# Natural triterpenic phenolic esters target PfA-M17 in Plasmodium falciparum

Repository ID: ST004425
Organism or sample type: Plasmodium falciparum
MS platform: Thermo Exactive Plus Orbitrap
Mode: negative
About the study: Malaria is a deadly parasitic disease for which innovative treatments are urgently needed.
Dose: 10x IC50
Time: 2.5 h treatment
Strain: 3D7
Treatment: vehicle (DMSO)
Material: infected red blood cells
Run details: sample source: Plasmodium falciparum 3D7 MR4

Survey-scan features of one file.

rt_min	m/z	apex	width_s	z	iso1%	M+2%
18.14	540.364	1.8e6	7	1	31	-
18.14	310.165	1.1e6	6	1	16	-
18.15	511.411	4.0e6	7	1	32	6
18.15	473.322	2.7e6	15	1	28	4
18.15	523.338	2.3e6	10	1	30	5
18.15	499.302	1.9e6	8	1	29	-
18.15	287.197	1.7e6	7	1	15	-
18.15	424.090	1.1e6	8	-	-	-
18.15	261.170	7.6e5	7	1	17	-
18.15	454.326	6.6e5	8	1	30	-
18.15	400.233	6.3e5	10	-	-	-
18.15	497.322	5.8e5	8	-	-	-
18.15	538.349	4.9e5	7	-	-	-
18.16	386.254	5.2e5	13	1	28	-
18.17	569.525	2.5e6	5	1	37	7
18.17	443.312	1.5e6	6	1	25	-
18.17	470.323	1.3e6	10	1	28	-
18.17	256.228	8.3e5	6	1	16	-
18.17	441.297	5.0e5	30	-	-	-
18.18	529.348	3.6e6	5	1	28	5
18.18	471.307	3.0e6	6	1	27	4
18.18	484.338	1.7e6	7	1	32	-
18.18	332.169	1.4e6	9	-	-	-
18.18	346.186	5.4e5	6	-	-	-
18.18	317.207	3.1e6	7	1	15	-
18.18	284.252	9.2e5	4	-	-	-
18.19	274.166	1.2e6	17	1	14	-
18.19	282.244	1.2e6	6	1	16	-
18.19	362.218	6.3e5	6	1	20	-
18.19	542.453	5.1e5	5	1	36	-
18.20	509.431	5.2e5	4	1	32	-
18.21	303.192	1.1e6	6	1	14	-
18.22	255.171	1.8e6	7	1	14	-
18.22	527.442	9.4e5	7	1	29	-
18.22	555.327	7.1e5	5	1	39	-
18.22	331.223	5.3e5	26	-	-	-
18.23	345.275	6.2e5	9	-	-	-
18.23	409.270	4.4e5	6	-	-	-
18.25	499.447	1.1e6	6	1	34	-
18.25	593.380	1.0e6	4	1	34	-
18.25	538.385	4.4e5	10	-	-	-
18.26	441.333	3.1e6	6	1	27	-
18.27	455.348	2.2e6	4	1	28	-
18.27	483.343	2.0e6	4	1	24	-
18.27	509.359	1.1e6	6	-	-	-
18.27	497.359	1.0e6	12	1	29	-
18.27	468.315	7.7e5	4	-	-	-
18.27	326.214	5.5e5	4	-	-	-
18.27	507.379	5.1e5	4	-	-	-
18.28	304.176	4.1e6	6	1	15	4
18.28	286.202	2.3e6	11	1	17	-
18.28	301.212	1.6e6	19	1	16	-
18.28	481.328	1.3e6	5	1	25	-
18.28	468.180	1.1e6	4	1	25	-
18.28	511.374	1.0e6	5	1	23	14
18.28	328.285	1.0e6	6	1	22	-
18.28	487.338	9.3e5	5	1	22	-
18.28	493.364	8.7e5	5	1	29	-
18.28	453.442	8.3e5	8	1	33	-
18.28	482.359	8.2e5	6	1	33	-
18.28	479.385	7.9e5	4	1	29	-
18.28	525.426	7.2e5	5	1	24	-
18.28	529.421	5.3e5	10	1	33	-
18.28	521.359	4.6e5	4	-	-	-
18.28	423.322	4.4e5	7	-	-	-
18.29	451.317	4.2e6	4	1	24	-
18.29	475.353	4.1e6	4	1	28	-
18.29	326.197	1.7e6	11	-	-	-
18.29	301.257	1.7e6	8	-	-	-
18.29	365.244	1.4e6	4	1	21	-
18.29	468.344	1.3e6	8	1	28	-
18.29	481.364	1.2e6	5	1	25	23
18.29	283.155	7.7e5	10	-	-	-
18.29	327.265	5.4e5	10	-	-	-
18.29	512.369	5.4e5	11	1	28	-
18.29	267.124	5.2e5	4	-	-	-
18.29	313.176	4.8e5	5	-	-	-
18.29	298.238	4.7e5	5	-	-	-
18.30	284.150	1.2e6	11	1	15	-
18.30	412.270	9.6e5	4	-	-	-
18.31	482.323	1.2e6	4	1	28	-
18.31	260.150	1.2e6	8	1	14	-
18.31	481.400	4.9e5	6	-	-	-
18.31	356.280	4.8e5	7	-	-	-
18.32	352.249	4.7e6	4	1	22	-
18.32	468.307	3.2e6	4	1	26	12
18.32	421.307	1.9e6	7	1	24	-
18.32	286.238	1.2e6	7	1	17	-
18.32	506.359	1.1e6	4	1	31	-
18.32	285.181	1.0e6	6	-	-	-
18.32	425.338	8.8e5	6	1	27	-
18.32	526.422	8.2e5	4	1	31	-
18.32	340.249	6.6e5	4	-	-	-
18.32	411.322	6.4e5	6	1	24	-
18.32	354.264	5.3e5	6	-	-	-
18.32	351.265	5.3e5	8	-	-	-
18.32	342.301	5.3e5	5	-	-	-
18.33	536.370	1.2e6	6	1	34	-
18.33	368.316	1.1e6	6	1	27	-
18.33	452.313	1.1e6	6	1	24	-
